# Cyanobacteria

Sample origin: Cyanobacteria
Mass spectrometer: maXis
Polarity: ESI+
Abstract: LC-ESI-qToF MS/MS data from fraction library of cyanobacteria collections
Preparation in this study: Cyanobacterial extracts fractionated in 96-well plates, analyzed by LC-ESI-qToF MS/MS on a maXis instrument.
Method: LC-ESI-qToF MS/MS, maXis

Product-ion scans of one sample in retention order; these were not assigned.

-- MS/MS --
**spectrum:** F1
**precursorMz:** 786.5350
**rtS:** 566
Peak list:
109.1025|0.02
125.0576|0.02
125.0910|0.02
158.9655|0.02
163.1154|0.02
226.9520|0.04
237.1580|0.02
252.8763|0.02
302.1675|0.02
352.9102|0.02
381.1767|0.02
398.2814|0.02
430.9115|0.02
515.8909|0.02
543.4219|0.02
548.4376|0.02
564.3142|0.05
569.3582|0.02
592.5001|0.02
609.2906|0.02
610.4987|0.23
611.5071|0.08
612.4879|0.03
612.5211|0.02
749.4989|0.03
766.5099|0.06
767.5132|0.07
786.5335|1.00

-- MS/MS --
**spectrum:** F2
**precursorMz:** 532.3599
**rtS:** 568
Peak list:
166.9433|0.22
176.0730|0.24
180.9874|0.19
185.8879|0.17
257.1805|0.23
258.9677|0.22
280.1527|0.20
292.9397|0.25
309.1269|0.21
339.1943|0.25
406.2153|0.19
416.9705|0.19
420.2330|0.28
433.2230|0.33
435.2561|0.77
447.2158|0.38
448.2367|0.22
461.2567|0.18
463.2966|0.21
465.2126|0.19
466.2718|0.18
489.2969|0.20
506.2331|0.19
507.2784|1.00
518.2547|0.19
528.3942|0.22
529.4070|0.35
532.3651|0.81

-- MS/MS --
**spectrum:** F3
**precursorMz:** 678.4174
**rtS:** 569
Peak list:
158.9653|0.12
209.0928|0.10
216.2003|0.09
336.1411|0.28
368.2545|0.09
404.2827|0.09
407.2896|0.10
408.1613|0.42
411.2395|0.08
418.6873|0.11
427.3202|0.08
442.1344|0.09
500.4614|0.13
502.4802|0.12
521.7130|0.09
541.6941|0.10
549.3317|0.11
573.5370|0.10
577.2178|0.10
581.3278|0.09
603.2057|0.09
606.4005|0.09
608.3738|0.09
623.3989|0.09
659.3184|0.09
675.4686|0.17
676.4475|0.17
678.4166|1.00

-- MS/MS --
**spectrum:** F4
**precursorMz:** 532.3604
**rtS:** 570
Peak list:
158.9741|0.38
177.0568|0.35
255.1691|0.45
287.2381|0.33
300.7545|0.44
313.2065|0.31
318.8036|0.52
347.7628|0.32
404.1987|0.37
419.2617|0.30
433.2159|0.31
435.2551|0.51
436.2754|0.58
447.2209|0.76
461.2346|0.30
491.2227|0.48
505.2553|0.34
505.7129|0.30
506.2181|0.40
507.2734|1.00
509.9872|0.36
510.4368|0.31
511.8452|0.33
520.2457|0.41
529.4124|0.34
530.2977|0.38
530.6062|0.32
532.3682|0.60

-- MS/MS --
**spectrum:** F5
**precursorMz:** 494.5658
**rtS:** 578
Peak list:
159.0764|0.02
168.0662|0.02
183.1194|0.02
201.0442|0.02
217.1904|0.02
220.9315|0.05
226.9494|0.06
273.1071|0.02
281.1281|0.03
288.9180|0.03
290.9331|0.02
294.9438|0.03
346.3499|0.02
356.9153|0.02
362.9265|0.04
378.8300|0.02
385.2236|0.03
393.2930|0.02
424.2110|0.02
448.3157|0.03
476.3822|0.02
483.2836|0.03
491.3223|0.05
492.3601|0.02
492.3944|0.04
492.5402|0.02
492.5968|0.02
494.5656|1.00

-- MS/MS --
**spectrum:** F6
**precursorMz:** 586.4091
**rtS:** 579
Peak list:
138.0571|0.07
210.0091|0.07
244.1394|0.07
265.1762|0.06
271.9214|0.10
272.1939|0.07
344.2179|0.28
344.2645|0.07
345.2155|0.16
362.2315|1.00
363.2376|0.22
364.2401|0.06
365.2360|0.08
385.1383|0.08
398.8429|0.06
419.3435|0.07
435.0281|0.07
450.6879|0.07
474.7379|0.06
475.8035|0.06
503.3304|0.06
538.3182|0.07
562.3531|0.07
572.8560|0.06
583.3688|0.06
584.3700|0.06
584.5237|0.06
586.4088|0.70

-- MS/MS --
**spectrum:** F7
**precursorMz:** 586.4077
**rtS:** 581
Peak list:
344.2180|0.17
345.2228|0.07
362.2296|1.00
363.2344|0.20
586.4066|0.73

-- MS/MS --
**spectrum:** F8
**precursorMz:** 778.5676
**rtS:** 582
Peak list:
226.9479|0.05
231.2123|0.06
252.2705|0.06
253.2748|0.05
264.2683|0.18
265.2544|0.12
268.2318|0.05
270.2794|0.10
282.2807|0.48
283.2824|0.07
300.2886|0.20
301.2924|0.07
308.2580|0.06
310.2721|0.07
318.3005|0.06
326.2682|0.08
340.2837|0.06
548.5049|0.10
549.5018|0.05
566.5210|0.20
584.5264|0.35
585.5286|0.22
602.5350|1.00
603.5369|0.46
604.5470|0.13
681.4091|0.07
760.5502|0.11
778.5671|0.56

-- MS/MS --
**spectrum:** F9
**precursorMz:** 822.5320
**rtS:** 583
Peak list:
221.0009|0.04
223.0014|0.05
226.9448|0.05
264.0886|0.05
270.1060|0.05
278.0600|0.04
360.3379|0.05
384.2597|0.05
420.2770|0.04
437.3389|0.06
454.3201|0.07
466.5330|0.14
467.5404|0.05
498.3326|0.04
510.6122|0.05
522.5998|0.04
534.2980|0.06
585.2549|0.05
596.3018|0.17
624.5108|0.05
684.2539|0.05
709.7795|0.05
753.3629|0.04
766.6409|0.05
804.5093|0.06
805.5237|0.10
818.6147|0.04
822.5334|1.00

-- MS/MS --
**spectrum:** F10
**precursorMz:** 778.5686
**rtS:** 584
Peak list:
252.2694|0.10
264.2688|0.25
265.2521|0.12
266.2550|0.05
267.2333|0.05
270.2778|0.05
282.2795|0.46
283.2801|0.08
300.2891|0.15
301.2942|0.06
344.2830|0.05
358.3010|0.06
548.5064|0.12
566.5157|0.25
567.5191|0.08
584.5236|0.33
585.5270|0.12
602.5361|1.00
603.5414|0.40
604.5392|0.17
760.5616|0.09
778.5689|0.60

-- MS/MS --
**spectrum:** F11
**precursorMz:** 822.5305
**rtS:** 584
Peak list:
146.0216|0.05
159.0039|0.06
160.9785|0.04
176.0256|0.04
200.0778|0.04
216.9914|0.05
225.1437|0.05
356.2169|0.04
384.2327|0.04
410.2314|0.04
420.2733|0.04
466.5271|0.07
486.3520|0.05
492.8831|0.04
508.3269|0.05
521.2998|0.06
539.3115|0.04
544.1617|0.05
565.2690|0.04
596.3004|0.14
597.3043|0.08
762.5260|0.04
763.6906|0.05
786.5082|0.04
804.5253|0.06
805.5157|0.10
820.5452|0.06
822.5317|1.00

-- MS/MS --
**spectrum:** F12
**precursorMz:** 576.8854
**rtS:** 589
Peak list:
129.9591|0.10
188.1002|0.12
226.9504|0.40
227.1424|0.09
230.0643|0.10
308.8918|0.12
382.2601|0.10
398.7981|0.16
409.2513|0.11
421.1866|0.10
442.8578|0.10
444.8747|0.11
447.9107|0.10
460.3461|0.09
476.3686|0.15
484.4520|0.11
491.7159|0.10
515.9092|0.11
523.2041|0.10
539.4903|0.09
554.9097|0.11
559.8858|0.11
573.4072|0.17
574.3748|0.11
574.4163|0.11
574.8855|0.10
575.3342|0.13
576.8856|1.00

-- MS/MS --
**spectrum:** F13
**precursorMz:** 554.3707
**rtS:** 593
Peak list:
105.0701|0.09
144.9171|0.10
188.1004|0.12
216.9235|0.12
226.9596|0.11
254.2901|0.09
263.1220|0.09
288.9234|0.10
314.2778|0.08
357.2424|0.10
375.8127|0.09
380.7754|0.09
387.2222|0.11
403.7501|0.10
415.2688|0.09
425.3512|0.09
436.3067|0.09
465.1759|0.09
485.3552|0.09
486.7664|0.08
486.8691|0.10
507.1455|0.10
535.3612|0.10
551.3386|0.09
551.6472|0.08
552.4585|0.10
552.5918|0.08
554.3687|1.00

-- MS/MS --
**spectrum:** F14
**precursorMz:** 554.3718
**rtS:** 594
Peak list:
152.0664|0.07
177.1732|0.07
187.1517|0.06
223.1558|0.07
226.9570|0.07
267.1699|0.06
294.2797|0.07
294.9390|0.06
327.1155|0.06
352.8904|0.07
359.2956|0.07
379.9409|0.07
415.6746|0.07
418.0965|0.07
438.7172|0.08
485.7281|0.07
489.3184|0.08
492.3521|0.07
495.7629|0.07
504.4465|0.07
522.8177|0.06
537.1772|0.07
540.2770|0.06
551.3665|0.09
551.4135|0.07
551.6245|0.10
552.4609|0.09
554.3694|1.00

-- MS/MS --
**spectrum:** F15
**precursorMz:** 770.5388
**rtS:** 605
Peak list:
144.0871|0.04
158.9651|0.08
226.9499|0.32
265.1636|0.04
265.8446|0.05
293.9627|0.04
326.1951|0.04
332.2584|0.04
362.9303|0.08
430.9180|0.07
432.9188|0.04
451.2626|0.04
467.3814|0.05
498.9066|0.20
499.9011|0.05
566.8887|0.19
576.4982|0.06
594.5022|0.22
595.5034|0.06
597.5150|0.06
609.4938|0.04
634.8873|0.08
736.4102|0.05
748.4854|0.08
749.5024|0.04
751.4988|0.05
768.4831|0.04
770.5372|1.00

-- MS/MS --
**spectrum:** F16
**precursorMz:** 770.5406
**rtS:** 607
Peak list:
158.9605|0.08
217.1607|0.06
226.9466|0.33
259.9192|0.07
263.1216|0.07
322.2377|0.06
361.1724|0.06
362.9244|0.09
363.9431|0.07
430.5259|0.07
430.9146|0.30
449.1075|0.06
467.2681|0.06
467.3701|0.06
498.8979|0.15
566.8898|0.06
594.5061|0.44
595.5081|0.07
596.4995|0.10
603.3361|0.06
634.8843|0.09
692.0889|0.07
703.8830|0.07
731.5549|0.06
755.9689|0.06
757.5347|0.09
768.3702|0.06
770.5355|1.00

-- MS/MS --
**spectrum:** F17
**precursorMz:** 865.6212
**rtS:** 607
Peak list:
184.8874|0.06
226.9502|0.12
253.8742|0.06
270.9958|0.09
271.1432|0.09
313.2726|0.11
320.8629|0.12
333.1940|0.12
356.9146|0.08
388.8448|0.08
432.9120|0.07
494.3007|0.07
502.1060|0.07
523.3403|0.07
526.8064|0.07
568.1904|0.07
584.2475|0.07
592.8203|0.13
594.8403|0.07
609.4379|0.07
611.4686|0.15
622.3987|0.07
627.4529|0.08
751.3246|0.07
829.8996|0.07
833.1882|0.07
837.4979|0.07
865.6234|1.00

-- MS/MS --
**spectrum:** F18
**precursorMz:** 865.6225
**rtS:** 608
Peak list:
158.9689|0.10
200.9588|0.08
226.9492|0.10
252.8763|0.15
257.1920|0.08
270.9821|0.08
276.0775|0.08
283.9740|0.08
320.2109|0.08
320.8594|0.13
336.9202|0.08
351.0946|0.09
388.8675|0.10
389.8572|0.09
449.2921|0.09
467.2386|0.10
627.4424|0.08
645.4575|0.22
660.8594|0.11
707.5721|0.09
726.7809|0.09
747.6342|0.08
769.4116|0.08
789.7501|0.08
825.2716|0.09
837.5064|0.11
845.4855|0.08
865.6203|1.00

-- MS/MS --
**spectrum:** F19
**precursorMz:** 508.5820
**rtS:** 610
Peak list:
226.9491|0.17
229.1231|0.11
238.0168|0.08
242.2761|0.10
254.2896|0.08
256.2707|0.10
270.3064|0.07
284.0583|0.12
294.1356|0.11
306.8904|0.21
377.1558|0.10
442.8990|0.09
453.3900|0.08
460.8409|0.11
463.3095|0.10
464.5098|0.08
467.3510|0.10
468.3505|0.09
492.5384|0.09
505.3174|0.08
505.4785|0.08
506.3616|0.06
506.5135|0.05
506.5660|0.08
508.5775|1.00

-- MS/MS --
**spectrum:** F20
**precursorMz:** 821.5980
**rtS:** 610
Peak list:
158.9631|0.07
185.1066|0.07
193.1201|0.09
226.9475|0.09
241.2332|0.10
242.9240|0.11
255.9904|0.07
273.0045|0.09
277.1410|0.21
278.1786|0.07
376.2635|0.08
395.8816|0.07
459.2828|0.08
470.8887|0.07
494.5719|0.10
523.5950|0.08
530.3102|0.07
537.3329|0.07
584.5214|0.07
585.3589|0.10
592.7980|0.07
703.8509|0.07
719.8770|0.10
723.2504|0.08
739.7761|0.08
789.5219|0.07
793.8732|0.07
821.5893|1.00

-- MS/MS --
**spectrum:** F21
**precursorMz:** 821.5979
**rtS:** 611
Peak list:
90.9743|0.03
158.9739|0.04
160.0368|0.04
160.9899|0.04
200.8947|0.03
226.9541|0.15
242.9351|0.03
258.8971|0.03
271.1634|0.03
278.1873|0.04
279.0929|0.03
288.9269|0.06
296.1537|0.05
362.9131|0.04
430.9109|0.05
447.2376|0.04
494.5657|0.06
509.5689|0.04
568.3765|0.04
575.4637|0.04
702.8762|0.04
718.8325|0.04
734.8222|0.04
741.8473|0.04
763.3154|0.03
786.5292|0.04
819.4904|0.06
821.5959|1.00

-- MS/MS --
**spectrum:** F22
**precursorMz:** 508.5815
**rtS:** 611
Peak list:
123.0693|0.07
135.0543|0.07
158.9610|0.06
223.0904|0.06
226.9515|0.13
242.2953|0.06
245.0760|0.05
256.3032|0.06
268.3000|0.06
283.8042|0.08
301.9739|0.08
308.8783|0.07
316.7951|0.07
371.1664|0.06
372.1679|0.06
397.1786|0.06
412.3337|0.05
413.6725|0.08
460.9404|0.06
465.1675|0.05
467.3482|0.06
475.7916|0.07
505.4439|0.06
506.3437|0.11
506.4243|0.05
506.5651|0.10
508.5817|1.00

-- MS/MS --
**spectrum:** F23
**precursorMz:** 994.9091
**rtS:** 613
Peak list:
522.5956|1.00
523.6002|0.54
524.6033|0.24
994.9089|0.09

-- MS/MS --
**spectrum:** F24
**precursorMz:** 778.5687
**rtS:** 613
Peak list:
158.9607|0.18
180.0804|0.15
201.0862|0.12
211.0741|0.13
226.9524|0.24
278.1456|0.11
283.2876|0.12
289.0956|0.12
305.1753|0.13
309.1351|0.20
313.2762|0.11
336.9356|0.11
370.0853|0.12
393.3016|0.27
413.2681|0.26
461.3371|0.12
495.2929|0.12
509.3479|0.15
511.0338|0.12
557.0541|0.12
584.5280|0.21
602.5367|0.17
603.5807|0.12
752.8039|0.12
774.6449|0.12
776.4740|0.12
776.6515|0.12
778.5762|1.00

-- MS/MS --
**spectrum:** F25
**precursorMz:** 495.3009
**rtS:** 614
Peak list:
158.9640|0.01
226.9516|0.03
242.2809|0.01
362.9208|0.01
430.9012|0.01
489.7971|0.01
492.5428|0.01
493.5506|0.01
495.3000|1.00

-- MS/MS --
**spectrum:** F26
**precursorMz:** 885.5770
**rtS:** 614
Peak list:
150.9977|0.05
167.1149|0.04
219.0415|0.05
226.9459|0.15
301.1378|0.07
362.9160|0.05
411.2903|0.05
413.2621|0.36
413.3392|0.04
414.2684|0.12
417.3183|0.05
433.7939|0.04
455.3136|0.04
494.5664|0.29
495.2990|1.00
495.5686|0.13
496.3011|0.20
497.3088|0.11
497.3712|0.04
530.3106|0.05
561.4398|0.05
796.6732|0.05
809.3348|0.04
814.5523|0.04
822.5527|0.04
835.2277|0.05
883.6218|0.07
885.5798|0.07

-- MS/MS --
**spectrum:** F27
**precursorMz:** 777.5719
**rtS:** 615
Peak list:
165.0961|0.08
187.9497|0.09
237.2342|0.08
238.9017|0.09
240.2325|0.10
258.2721|0.08
264.2678|0.09
282.2791|0.26
302.7100|0.08
303.1569|0.11
306.1514|0.09
307.1935|0.09
390.3448|0.09
393.2957|0.09
413.2691|0.08
500.4787|0.08
510.8508|0.09
572.2644|0.09
584.5142|0.08
602.5220|0.15
603.5480|0.12
644.4269|0.09
705.4828|0.09
748.5329|0.09
773.5305|0.09
774.5992|0.10
774.8624|0.16
777.5685|1.00

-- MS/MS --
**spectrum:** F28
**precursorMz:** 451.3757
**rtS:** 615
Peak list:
133.0811|0.05
147.0809|0.05
148.9260|0.04
176.9316|0.04
180.9896|0.04
228.2193|0.04
250.1801|0.03
256.2609|0.03
277.2065|0.03
312.1282|0.04
322.2371|0.04
323.2848|0.04
368.8145|0.04
381.3064|0.03
404.7613|0.03
413.2650|0.26
414.2667|0.03
443.9463|0.04
448.3689|0.04
449.1980|0.03
449.2702|0.04
449.3117|0.04
449.3534|0.03
451.3743|1.00

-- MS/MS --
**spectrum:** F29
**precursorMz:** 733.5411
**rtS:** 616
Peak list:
158.9579|0.06
226.9527|0.05
230.9280|0.06
295.0987|0.05
302.1004|0.05
329.2597|0.06
362.9169|0.06
393.2916|0.05
430.9160|0.11
431.9097|0.05
432.9030|0.05
434.8723|0.05
447.9145|0.05
458.8430|0.05
480.5568|0.05
487.4078|0.05
490.3563|0.06
494.5646|0.08
506.6913|0.05
522.5868|0.11
523.5936|0.07
524.6333|0.05
548.3174|0.05
552.7444|0.05
631.8876|0.06
642.9927|0.07
716.5478|0.05
733.5405|1.00

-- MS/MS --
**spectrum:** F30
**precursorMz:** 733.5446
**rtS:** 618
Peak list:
159.1212|0.04
226.9485|0.10
352.8876|0.05
399.2032|0.04
414.7693|0.04
430.9119|0.08
450.8594|0.06
494.6015|0.04
498.8065|0.04
509.7655|0.05
519.4227|0.05
522.5988|0.04
523.5940|0.05
523.6452|0.07
527.9305|0.04
530.4029|0.05
540.2852|0.04
570.3774|0.04
576.3461|0.05
598.3986|0.05
612.4532|0.04
681.5161|0.05
707.0440|0.05
723.8610|0.04
727.9164|0.04
731.4847|0.04
731.5709|0.06
733.5406|1.00

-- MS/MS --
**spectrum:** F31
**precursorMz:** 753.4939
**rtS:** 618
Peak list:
158.9695|0.07
178.1544|0.05
200.9535|0.07
203.0127|0.05
226.9518|0.12
252.9109|0.05
305.2539|0.07
313.2760|0.06
322.1768|0.06
346.7826|0.08
363.9197|0.06
413.2669|0.07
417.3716|0.06
458.7542|0.06
463.2154|0.06
508.3150|0.06
515.8861|0.06
589.4801|0.13
663.3957|0.06
691.4688|0.06
699.3016|0.07
709.3746|0.10
709.5008|0.09
710.3768|0.08
711.3813|0.14
735.5815|0.07
750.6114|0.06
753.4892|1.00

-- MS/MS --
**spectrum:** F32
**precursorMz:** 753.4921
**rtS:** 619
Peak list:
133.1001|0.06
158.9620|0.06
175.1552|0.06
216.9209|0.06
241.0177|0.05
243.9374|0.07
273.1896|0.05
287.1403|0.05
331.2252|0.06
333.2567|0.07
369.1870|0.06
413.2618|0.10
442.8587|0.05
469.0350|0.05
470.8299|0.05
522.2496|0.06
554.3953|0.05
693.9457|0.06
707.4432|0.06
709.3895|0.08
711.4108|0.07
712.3732|0.07
716.4552|0.05
734.4237|0.05
737.4311|0.06
750.5269|0.06
751.6268|0.05
753.4924|1.00

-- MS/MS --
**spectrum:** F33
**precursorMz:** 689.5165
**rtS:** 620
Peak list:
127.0957|0.06
142.9304|0.05
175.1100|0.06
214.0455|0.05
235.0907|0.06
262.8636|0.05
296.1294|0.05
363.8594|0.05
405.2148|0.05
407.3049|0.05
411.3800|0.05
411.4526|0.05
412.7657|0.05
494.3453|0.06
496.2012|0.05
553.2466|0.05
560.3286|0.06
618.4976|0.05
619.5011|0.05
624.0637|0.06
650.9980|0.06
685.9769|0.05
686.2949|0.05
686.4431|0.08
686.4854|0.06
687.6277|0.05
687.9122|0.05
689.5156|1.00

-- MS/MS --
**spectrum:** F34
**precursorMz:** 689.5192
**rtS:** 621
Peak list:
120.9891|0.05
158.9634|0.05
184.8873|0.06
194.0672|0.05
216.9260|0.07
226.9529|0.11
230.9282|0.08
231.1793|0.06
240.9613|0.05
277.1339|0.06
294.0947|0.06
345.0649|0.06
417.9165|0.05
437.2958|0.06
488.2788|0.07
488.7759|0.06
506.3693|0.05
513.5245|0.07
522.6182|0.05
551.2908|0.05
557.3872|0.06
620.5278|0.05
661.4746|0.07
674.5507|0.06
687.3216|0.07
687.4354|0.08
687.8957|0.05
689.5159|1.00

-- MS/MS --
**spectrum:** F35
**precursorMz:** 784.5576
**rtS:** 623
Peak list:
158.9648|0.10
176.0201|0.09
215.9953|0.09
226.9522|0.37
244.8891|0.09
306.8981|0.09
380.1699|0.09
382.2839|0.09
434.9070|0.09
443.8640|0.09
444.2709|0.09
445.1145|0.10
566.9302|0.09
569.3900|0.09
578.8346|0.10
583.8799|0.09
606.4504|0.09
608.5303|0.25
609.5155|0.15
688.8790|0.09
713.7401|0.09
717.4777|0.11
737.1817|0.09
767.9303|0.10
781.4598|0.09
782.5210|0.14
782.5599|0.11
784.5562|1.00

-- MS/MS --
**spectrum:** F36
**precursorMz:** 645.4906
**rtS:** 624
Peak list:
57.9111|0.07
158.9645|0.08
177.0141|0.08
177.1333|0.11
224.0722|0.07
226.9569|0.10
228.0191|0.10
238.9022|0.08
262.1058|0.08
281.1678|0.07
320.8674|0.09
326.1655|0.08
340.3235|0.08
362.9282|0.09
372.1789|0.07
374.8715|0.08
382.8362|0.07
388.8411|0.09
421.2846|0.11
433.2105|0.07
434.2924|0.07
442.8783|0.07
501.4108|0.08
626.4525|0.10
642.9073|0.09
643.5898|0.07
643.7716|0.08
645.4907|1.00

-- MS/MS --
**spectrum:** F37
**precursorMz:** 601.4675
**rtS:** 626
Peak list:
102.0702|0.05
149.0550|0.04
158.9644|0.04
167.1023|0.03
173.0538|0.04
226.9476|0.09
249.1051|0.04
284.8541|0.03
294.9351|0.05
351.2371|0.03
354.8871|0.03
362.9244|0.05
393.9518|0.04
430.9207|0.07
437.3502|0.04
468.8053|0.03
468.8527|0.04
488.8114|0.05
510.0443|0.03
513.6511|0.04
556.8427|0.04
569.3391|0.03
570.8360|0.03
598.3829|0.07
598.9109|0.04
599.3075|0.04
599.3546|0.04
601.4636|1.00

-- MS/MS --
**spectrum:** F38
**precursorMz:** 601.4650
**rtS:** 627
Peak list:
226.9499|0.20
227.9545|0.04
232.8957|0.04
241.1440|0.04
252.8860|0.03
266.1719|0.04
267.0234|0.03
295.1132|0.04
308.0810|0.04
321.1707|0.03
333.2670|0.04
336.2129|0.05
352.7461|0.04
362.9281|0.07
392.6733|0.04
402.1479|0.04
430.9519|0.04
431.9234|0.04
465.2659|0.04
484.7457|0.04
486.7679|0.04
498.9140|0.04
570.6227|0.04
574.8428|0.03
582.4636|0.04
597.4359|0.04
599.2129|0.04
601.4630|1.00

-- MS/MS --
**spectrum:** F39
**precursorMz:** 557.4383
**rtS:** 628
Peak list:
162.9528|0.05
177.1279|0.05
214.0513|0.06
217.0405|0.06
243.8837|0.06
280.0773|0.08
282.0942|0.08
282.3170|0.05
289.1227|0.07
295.9444|0.05
331.1229|0.07
352.9066|0.05
362.9259|0.07
366.9028|0.05
418.8737|0.06
418.9796|0.06
430.9102|0.05
469.3658|0.05
470.3538|0.08
491.3892|0.06
511.3758|0.05
514.3444|0.09
528.2648|0.06
554.3345|0.09
554.5017|0.05
555.3834|0.13
555.4348|0.05
557.4405|1.00

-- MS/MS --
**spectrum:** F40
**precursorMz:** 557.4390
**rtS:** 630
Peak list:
105.0658|0.07
178.9949|0.07
184.9037|0.07
192.0596|0.07
205.0340|0.07
218.9270|0.07
222.1397|0.07
226.9514|0.20
230.0461|0.06
233.1192|0.15
280.0807|0.06
296.8798|0.07
319.2115|0.07
354.2238|0.07
401.0307|0.06
488.7806|0.08
488.8466|0.06
514.3414|0.20
514.8459|0.10
553.8878|0.10
554.3513|0.07
554.8635|0.14
554.9468|0.06
555.3311|0.09
555.4307|0.07
555.5153|0.07
555.9366|0.06
557.4375|1.00

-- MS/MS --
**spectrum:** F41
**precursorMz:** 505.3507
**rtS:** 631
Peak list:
184.9010|0.29
185.8867|0.24
186.8873|0.30
215.1037|0.22
233.1567|0.24
256.2996|0.26
263.1378|0.37
302.7901|0.22
320.8663|0.19
339.8645|0.22
368.9862|0.26
371.1581|0.45
378.7773|0.24
388.8505|0.22
424.1365|0.26
446.3869|0.24
469.3441|0.26
484.3159|0.31
503.3027|0.21
503.3612|0.26
503.5261|0.25
505.3530|1.00

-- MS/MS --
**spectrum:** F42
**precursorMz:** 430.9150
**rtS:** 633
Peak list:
151.1426|0.04
158.9627|0.16
159.9991|0.04
204.1435|0.05
226.9520|1.00
228.9475|0.04
250.1025|0.04
252.8768|0.06
267.9840|0.04
313.2170|0.04
332.6973|0.04
337.2470|0.04
362.9255|0.04
374.3445|0.05
428.2216|0.04
428.4358|0.05
428.6624|0.05
429.3241|0.08

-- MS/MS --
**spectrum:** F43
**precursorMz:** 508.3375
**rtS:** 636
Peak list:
173.1143|0.12
180.0753|0.18
212.0327|0.12
215.0895|0.17
226.9527|0.28
230.0343|0.37
232.1256|0.14
234.8988|0.11
243.2908|0.11
249.1904|0.17
258.0427|0.13
306.8855|0.17
370.3310|0.13
374.8720|0.12
395.8351|0.11
411.0858|0.14
441.2954|0.11
446.3247|0.12
453.7787|0.12
461.3806|0.12
488.3284|0.19
492.4538|0.12
499.3768|0.14
505.3538|0.31
506.3431|0.25
506.3938|0.17
506.5543|0.12
508.3407|1.00

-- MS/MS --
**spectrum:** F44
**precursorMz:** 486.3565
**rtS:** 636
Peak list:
67.0682|0.11
208.0584|1.00
314.3415|0.08
319.1517|0.07
352.8061|0.11
375.2055|0.09
389.8627|0.07
403.3345|0.09
431.2787|0.22
432.2719|0.08
450.0832|0.08
471.3046|0.12
479.0967|0.08
483.2968|0.09
483.5637|0.09
486.3539|0.59

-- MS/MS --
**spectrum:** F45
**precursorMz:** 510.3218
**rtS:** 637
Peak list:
113.0502|0.06
119.9976|0.06
192.0545|0.06
214.1128|0.06
215.0837|0.06
226.9480|0.06
230.0368|0.10
251.2368|0.06
256.3023|0.11
257.2983|0.09
270.3185|0.05
284.3073|0.08
321.2637|0.07
345.8463|0.06
414.2800|0.06
434.8925|0.06
444.8626|0.07
453.7812|0.06
464.8972|0.10
485.8159|0.07
493.5365|0.06
507.3131|0.07
507.3669|0.06
507.6927|0.06
508.3341|0.11
508.4182|0.06
508.5841|1.00
510.3182|0.10

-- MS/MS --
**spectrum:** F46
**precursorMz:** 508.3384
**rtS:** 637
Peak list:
158.9956|0.71
205.1107|0.56
212.2378|0.54
214.1325|0.57
226.9650|0.67
230.0391|0.78
238.8710|0.52
242.2791|0.62
267.2765|0.55
268.2992|0.48
283.1800|0.55
285.9566|0.49
306.8933|0.56
320.2325|0.55
341.2378|0.57
374.8708|0.46
437.3414|0.49
439.1420|0.48
439.8130|0.67
447.3414|0.50
459.7604|0.49
472.1689|0.55
505.3531|0.63
505.4162|0.84
506.3135|0.46
506.3487|0.62
506.3856|0.62
508.3420|1.00

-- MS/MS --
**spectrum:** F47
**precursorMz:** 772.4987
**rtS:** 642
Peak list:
149.0862|0.05
158.9599|0.04
176.0656|0.07
226.9533|0.23
254.2066|0.04
324.1444|0.04
344.2108|0.10
345.2284|0.04
362.9196|0.10
380.1632|0.17
430.9152|0.17
458.3114|0.05
476.2956|0.26
477.2961|0.06
498.8943|0.12
530.3112|0.06
531.3373|0.05
548.3186|1.00
548.3881|0.04
549.3207|0.29
550.3204|0.06
551.3347|0.05
566.8755|0.09
634.8705|0.05
702.8521|0.04
708.4933|0.05
770.6347|0.07
772.4935|0.56

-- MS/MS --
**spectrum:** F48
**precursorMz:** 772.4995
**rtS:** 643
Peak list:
158.9631|0.10
226.9515|0.38
242.9335|0.05
308.1461|0.12
324.1411|0.10
362.9251|0.24
380.1663|0.25
381.1749|0.06
430.9124|0.25
458.3046|0.08
459.2761|0.05
463.3699|0.05
476.2998|0.21
477.3174|0.08
498.9041|0.16
499.8948|0.05
531.3149|0.12
548.3197|0.80
549.3233|0.32
550.3242|0.05
566.8929|0.23
634.8907|0.10
695.7748|0.05
702.8665|0.06
708.8766|0.06
738.9703|0.06
758.4994|0.07
772.4970|1.00

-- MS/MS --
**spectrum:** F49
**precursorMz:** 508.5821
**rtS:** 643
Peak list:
141.0591|0.05
146.0572|0.05
196.0604|0.06
226.9534|0.06
238.9083|0.06
256.2582|0.06
256.2917|0.05
270.3115|0.06
276.7797|0.05
284.2867|0.06
306.8961|0.06
314.7928|0.05
348.7945|0.06
355.1459|0.05
362.9183|0.06
370.3265|0.05
371.1634|0.06
373.2354|0.05
379.0679|0.06
423.8046|0.06
439.1502|0.05
441.2910|0.07
453.7719|0.05
485.9511|0.06
505.2551|0.05
505.8190|0.06
506.3724|0.08
508.5801|1.00

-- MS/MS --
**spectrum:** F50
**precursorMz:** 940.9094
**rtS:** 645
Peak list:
200.9654|0.09
218.9864|0.09
226.9512|0.32
242.9279|0.10
243.9456|0.11
303.1962|0.08
320.8716|0.09
341.2060|0.08
362.9395|0.11
384.2129|0.12
400.8006|0.09
430.9174|0.08
520.6016|0.08
522.5995|1.00
523.6005|0.60
524.5974|0.10
525.6116|0.14
553.3740|0.08
566.8836|0.08
635.9005|0.08
733.4530|0.08
861.3449|0.08
871.7854|0.09
879.4805|0.19
896.7488|0.08
917.9052|0.08
938.5427|0.15
938.6191|0.09

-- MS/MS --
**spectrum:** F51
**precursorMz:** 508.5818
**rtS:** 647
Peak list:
173.1028|0.06
184.8840|0.06
200.9584|0.07
256.2953|0.08
270.2874|0.05
306.8928|0.05
316.2798|0.05
324.3226|0.05
371.1689|0.09
386.0265|0.06
437.9188|0.05
439.2818|0.05
441.2938|0.17
441.8175|0.05
442.2933|0.05
442.8682|0.05
443.3063|0.05
445.3806|0.05
447.7569|0.05
455.8030|0.06
471.7945|0.05
472.3826|0.07
492.5556|0.06
505.3917|0.05
506.3738|0.05
506.5332|0.07
506.5915|0.06
508.5769|1.00
